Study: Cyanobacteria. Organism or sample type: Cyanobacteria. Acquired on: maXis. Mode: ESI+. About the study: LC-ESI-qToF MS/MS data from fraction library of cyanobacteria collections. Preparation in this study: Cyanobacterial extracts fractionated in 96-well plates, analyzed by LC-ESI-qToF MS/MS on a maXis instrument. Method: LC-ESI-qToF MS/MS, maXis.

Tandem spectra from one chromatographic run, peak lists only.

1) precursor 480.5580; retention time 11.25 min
144.103 61
158.969 59
190.902 51
228.268 82
233.142 41
254.278 46
256.310 64
286.328 43
310.378 55
371.920 46
411.123 46
412.092 46
459.928 75
478.378 46
478.530 100

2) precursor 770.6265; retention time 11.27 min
158.963 33
226.952 68
236.146 35
237.152 36
362.931 24
430.913 41
456.375 22
457.366 20
474.377 100
475.380 69
476.385 31
494.567 27
498.381 25
498.900 92
514.373 48
566.886 41
628.485 29
634.870 30
640.476 59
641.480 47
683.525 20
687.514 38
688.530 40
702.875 22
736.602 68
737.615 47
752.603 63
753.599 36
754.600 24
766.618 27
767.497 26
767.556 20
767.610 45
768.541 35
768.573 19
768.613 30

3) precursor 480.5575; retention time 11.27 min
137.019 60
148.128 64
151.132 63
157.098 54
216.036 49
223.202 51
228.266 56
256.307 56
270.308 50
298.346 45
364.866 51
396.984 49
405.242 61
410.983 60
411.116 61
417.666 46
421.057 50
421.956 45
433.335 50
447.261 44
449.051 48
477.141 55
477.233 56
477.346 44
478.250 66
478.403 36
478.532 100

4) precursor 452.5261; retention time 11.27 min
111.121 70
181.988 58
183.039 53
214.246 55
226.958 47
228.261 47
256.301 55
270.318 51
272.111 68
371.161 73
385.191 65
413.274 58
448.533 47
449.190 58
449.348 100
450.300 59
450.365 91

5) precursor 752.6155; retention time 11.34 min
164.924 53
226.947 53
233.104 16
236.148 61
245.113 16
454.182 17
456.375 32
457.370 40
474.381 83
475.383 32
476.396 26
478.341 18
481.032 16
485.920 16
494.552 33
496.361 19
498.383 53
499.381 30
514.370 27
670.457 16
681.540 17
709.376 73
710.380 51
711.380 44
712.376 27
717.464 17
730.617 22
734.649 17
736.613 100
737.611 35
738.617 22
748.853 19
749.487 29
749.684 19
750.582 55
750.668 21

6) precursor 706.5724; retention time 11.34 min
144.099 23
146.119 23
187.972 27
226.951 63
228.948 30
236.148 40
237.154 27
254.988 24
299.114 24
361.268 24
423.238 28
428.335 35
430.921 57
431.920 25
437.359 23
446.350 100
448.365 25
460.406 24
460.502 26
466.546 26
487.426 23
494.560 57
495.264 30
496.253 24
496.375 41
497.365 28
522.601 43
537.493 24
566.895 33
635.443 26
663.458 26
670.451 27
703.400 35
703.524 38
703.662 24
704.522 40

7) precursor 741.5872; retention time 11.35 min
129.988 9
158.965 14
162.116 9
164.918 9
173.087 12
176.109 9
197.235 9
202.145 9
226.946 13
232.911 10
299.062 12
333.220 10
346.119 9
349.236 9
391.126 9
404.911 9
438.938 9
446.383 9
459.319 13
460.316 10
469.934 9
474.384 10
475.384 12
494.562 14
583.510 11
626.495 10
672.394 20
724.608 9
737.473 12
738.506 10
738.627 17
738.799 13
739.383 14
739.621 10
739.870 9
741.577 100

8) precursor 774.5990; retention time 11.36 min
158.964 19
200.130 16
226.954 21
236.148 29
319.230 17
362.927 25
430.916 55
431.907 18
460.399 33
474.379 17
475.384 24
494.570 18
495.571 18
498.906 23
500.396 27
500.905 17
514.376 39
515.374 26
522.593 55
566.885 25
634.876 19
668.491 18
687.519 52
688.518 17
689.534 23
690.535 15
744.612 20
760.609 30
761.606 18
770.607 24
771.496 23
771.620 67
772.497 33
772.595 20
772.863 19
774.589 100

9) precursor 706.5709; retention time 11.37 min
142.938 9
144.941 12
158.965 10
164.905 12
190.123 10
226.952 30
236.150 34
263.918 11
277.177 11
311.292 10
362.931 23
428.337 28
430.384 10
430.913 22
446.349 37
494.558 23
495.557 17
496.358 16
496.404 10
497.365 14
538.847 9
628.497 13
635.440 11
635.956 9
662.023 10
663.450 15
664.454 18
669.466 10
669.969 20
670.501 9
672.964 9
702.506 14
703.521 13
703.958 10
704.802 10
706.561 100

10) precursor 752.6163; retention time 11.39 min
146.096 18
158.965 23
164.919 50
226.952 64
236.146 44
300.897 26
447.906 30
456.357 21
474.378 100
475.389 40
481.382 20
494.565 28
495.283 18
495.579 25
498.381 30
514.376 30
515.390 27
566.895 19
669.453 20
685.374 33
709.384 59
710.395 53
711.382 29
712.386 23
731.598 19
732.602 20
734.594 22
736.612 91
737.614 71
748.495 18
749.507 34
749.594 19
749.633 25
749.673 27
750.518 22
750.595 90

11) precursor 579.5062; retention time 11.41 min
142.939 45
146.123 19
208.982 15
218.751 15
226.949 19
254.281 21
284.296 17
306.902 15
362.928 15
374.899 14
378.886 15
379.913 29
441.294 25
444.964 14
457.263 17
475.897 18
480.540 24
493.551 36
502.502 17
503.377 14
510.501 14
539.322 18
554.373 16
558.377 16
562.605 17
576.390 19
576.504 21
576.609 23
577.269 15
577.379 60
577.482 100
577.536 38
577.630 20
577.857 30

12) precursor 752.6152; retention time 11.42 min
142.941 14
164.924 14
216.927 10
226.952 14
232.908 13
236.152 27
237.156 14
300.894 13
320.859 11
371.168 10
474.379 54
475.382 23
493.138 11
494.574 13
495.570 14
498.378 11
514.374 23
515.384 12
617.383 11
670.473 10
685.364 19
709.382 26
710.387 11
711.389 29
712.374 11
733.589 15
736.609 45
737.612 25
738.613 15
748.572 13
749.459 11
749.511 14
749.618 13
750.593 16
750.710 15
752.609 100

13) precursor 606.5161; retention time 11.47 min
111.046 8
147.072 5
164.923 5
193.090 6
239.092 7
254.286 6
282.317 9
286.842 5
300.969 5
304.292 5
304.959 6
348.253 6
355.076 11
369.378 6
378.266 6
396.862 5
404.911 5
434.307 6
454.416 6
455.503 6
502.774 7
504.449 6
517.453 6
522.595 6
535.015 6
537.314 5
575.391 5
576.886 6
588.477 6
599.502 6
603.409 9
604.367 6
604.410 18
604.572 7
604.628 12
606.507 100

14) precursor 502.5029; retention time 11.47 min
147.998 7
184.898 7
226.952 20
227.957 11
254.289 7
263.123 9
270.312 6
301.185 10
321.851 7
322.862 7
324.383 11
378.921 8
431.937 6
435.219 8
457.280 7
459.208 7
459.837 7
460.486 7
463.453 6
473.352 6
496.005 6
499.366 6
499.895 7
500.310 8
500.454 6
500.509 17
502.496 100

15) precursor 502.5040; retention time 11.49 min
121.101 52
151.149 69
158.964 58
184.902 68
185.904 53
186.893 57
191.137 53
205.024 57
220.174 48
226.943 100
227.961 45
228.959 45
294.940 53
301.172 47
363.932 52
371.158 56
405.331 53
411.274 55
437.234 48
439.242 48
456.841 52
457.364 51
463.188 47
497.570 47
497.699 48
499.309 61
499.372 35
499.512 51
500.334 53
500.370 93
500.468 49
500.521 73

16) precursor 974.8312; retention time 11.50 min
107.085 8
118.126 8
158.968 16
226.922 9
226.952 39
227.123 8
242.926 8
256.263 8
294.941 19
295.196 9
299.913 10
353.215 9
362.924 13
367.246 8
391.134 8
399.017 8
401.952 8
415.295 8
430.911 19
473.247 8
477.303 8
480.513 8
486.227 10
494.563 100
495.570 56
496.570 16
506.425 8
566.893 9
614.592 8
702.869 27
744.352 11
821.575 9
906.826 9
932.492 8
972.681 11
973.041 15

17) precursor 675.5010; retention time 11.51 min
60.902 45
128.032 77
135.120 38
147.090 38
147.122 43
156.106 51
158.964 41
186.882 40
197.978 42
211.040 39
242.933 44
348.247 75
349.257 42
362.331 39
362.933 40
374.296 42
383.215 38
433.314 42
435.280 91
472.900 38
494.569 43
555.431 53
557.471 44
588.458 100
589.466 86
605.292 70
627.535 53
637.440 64
640.450 47
656.634 39
657.425 55
670.851 41
672.445 80
673.131 56
673.479 63
673.947 50

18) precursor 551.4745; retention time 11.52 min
142.939 38
158.959 9
228.234 6
232.068 8
254.278 8
258.274 12
268.136 8
282.827 9
283.963 9
311.291 8
319.085 7
349.808 8
376.386 9
389.254 8
399.207 8
418.789 7
445.310 7
465.515 7
481.272 12
487.385 6
490.386 6
494.570 9
497.276 16
529.214 11
535.574 6
548.286 7
548.850 8
549.383 26
549.447 16
549.610 7
549.905 8
551.467 100

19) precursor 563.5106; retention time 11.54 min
106.059 16
123.113 15
141.080 14
144.940 13
156.980 13
158.097 13
158.965 63
173.081 14
184.885 12
226.951 100
240.970 16
256.261 16
258.229 12
282.318 15
294.937 13
339.382 13
361.195 14
362.925 58
363.919 13
386.205 14
405.245 13
430.911 40
450.359 14
466.498 13
466.532 13
467.509 12
492.781 13
497.271 14
522.574 13
560.101 14
560.523 14
561.297 15
561.343 13
561.404 27
561.566 16
561.717 14

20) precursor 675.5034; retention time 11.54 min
114.073 24
128.030 28
142.940 40
185.126 19
243.936 21
249.163 19
263.112 19
348.253 32
349.258 19
363.282 20
373.288 21
417.271 23
418.260 19
429.342 20
435.285 100
436.283 31
490.372 22
521.146 20
540.018 21
542.460 21
570.433 20
583.392 21
589.464 84
616.466 21
620.500 30
643.411 20
648.393 19
655.492 22
671.505 24
672.088 20
672.401 50
672.462 30
672.567 19
672.775 22
673.540 27
673.931 24

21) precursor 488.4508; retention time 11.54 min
149.001 2
238.038 3
240.921 3
268.052 2
284.097 3
291.150 2
302.180 2
357.197 3
357.325 3
362.418 2
387.250 2
412.452 3
420.893 3
421.224 2
427.360 2
447.281 3
449.797 3
452.240 2
485.285 6
485.335 4
485.401 3
485.493 7
486.353 2
486.401 3
486.499 5
488.444 100

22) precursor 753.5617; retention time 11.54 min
142.125 30
142.938 38
175.955 27
221.110 27
226.952 64
236.148 56
274.189 28
292.163 27
310.975 26
313.281 50
329.242 28
442.877 26
456.361 38
470.271 38
474.377 100
475.386 35
496.365 34
497.301 72
497.364 26
498.311 28
509.581 28
514.370 41
516.375 31
592.498 27
654.527 30
667.483 39
709.374 38
711.373 64
712.377 36
734.603 26
736.590 33
738.614 34
750.444 27
750.566 70
751.511 30
751.598 32

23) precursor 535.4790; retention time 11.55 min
100.078 7
142.937 9
177.092 5
184.882 6
190.196 5
191.076 5
238.137 4
255.158 5
258.107 4
266.152 4
284.290 6
292.187 6
335.690 5
336.292 5
352.352 5
367.283 5
381.810 5
398.363 13
399.360 8
400.373 6
455.305 6
475.412 8
506.912 5
508.544 4
531.175 5
532.354 9
532.546 6
532.869 4
533.326 7
533.378 12
533.392 7
533.453 100
533.617 5
533.816 4
533.848 5
533.898 5

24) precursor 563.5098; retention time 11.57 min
90.974 17
158.919 20
158.961 73
195.047 28
197.109 18
226.951 57
275.209 21
277.164 18
281.120 26
282.319 19
294.938 33
306.169 17
362.233 17
362.924 100
429.339 22
430.912 69
463.235 17
481.263 22
481.359 18
485.262 18
498.365 18
502.380 17
502.416 18
504.394 19
521.380 19
521.771 18
532.471 19
539.423 19
548.604 25
561.414 74
561.486 23

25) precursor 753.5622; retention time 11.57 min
77.937 22
143.934 25
144.101 25
146.905 28
181.953 22
200.953 22
226.953 32
236.147 99
242.931 27
270.207 29
307.281 23
313.273 24
446.382 30
466.521 36
474.376 61
495.570 28
496.345 25
497.309 100
498.316 55
514.380 36
515.376 26
523.604 27
615.821 23
643.499 26
681.482 25
685.385 27
709.396 28
710.389 33
711.376 57
712.378 52
736.620 59
746.482 23
749.503 33
750.603 30
751.453 27
751.514 85

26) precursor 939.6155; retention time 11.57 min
122.111 34
158.962 33
188.144 34
226.955 80
244.942 33
265.978 32
277.177 31
392.887 37
417.793 31
454.305 31
459.375 41
460.456 48
466.533 52
488.569 31
493.291 32
494.566 98
504.250 34
522.599 100
533.215 38
566.888 42
580.235 34
588.481 31
634.891 44
659.359 54
662.342 34
683.361 39
684.360 34
695.281 31
739.528 33
805.612 47
806.578 49
936.554 34
936.617 35
937.559 92
937.651 48
937.759 56

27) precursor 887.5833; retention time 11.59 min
142.938 6
164.927 6
226.952 10
232.903 6
361.261 6
362.931 8
388.938 6
466.548 8
494.571 13
503.240 8
521.213 6
522.607 9
531.240 17
532.250 15
537.914 6
548.240 15
548.377 6
549.259 16
550.250 10
559.235 18
577.259 9
590.257 12
591.261 100
592.265 28
608.266 18
609.273 63
609.356 6
610.271 11
610.476 7
640.531 6
753.544 10
754.548 9
756.632 5
869.571 14
884.580 7
884.663 8

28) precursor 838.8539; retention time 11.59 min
158.964 18
173.156 10
190.115 9
202.100 10
226.952 100
234.184 9
265.145 12
267.080 10
322.848 9
362.923 16
409.163 11
430.913 17
431.905 9
439.148 9
466.527 9
467.546 15
498.913 10
529.126 12
533.196 10
545.339 10
561.438 9
566.900 31
567.864 10
585.450 14
588.473 10
634.884 26
671.391 9
682.606 13
702.870 12
737.616 9
745.484 10
769.275 9
771.491 15
834.594 12
835.588 28
836.592 26

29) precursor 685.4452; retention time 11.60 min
147.072 9
159.118 9
164.925 16
166.915 9
173.153 9
209.082 9
214.154 11
219.184 8
226.952 15
260.175 9
287.858 11
301.083 10
311.303 8
320.863 8
326.002 11
331.218 8
362.121 10
390.175 9
428.363 10
443.257 8
447.355 11
475.393 8
477.429 10
482.886 9
494.566 9
502.899 9
522.593 15
550.402 11
615.265 13
657.464 10
682.566 11
682.638 9
683.433 29
683.526 15
683.602 21
685.439 100

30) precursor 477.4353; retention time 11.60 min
118.103 15
175.073 16
195.103 16
196.867 14
203.066 13
226.956 13
228.236 29
228.265 20
256.264 100
257.275 16
268.304 14
284.294 34
289.122 17
299.314 15
313.279 17
318.710 17
326.342 17
341.242 21
378.413 17
431.353 30
453.556 14
456.459 14
474.301 14
474.808 15
475.330 40
475.366 18
475.406 15
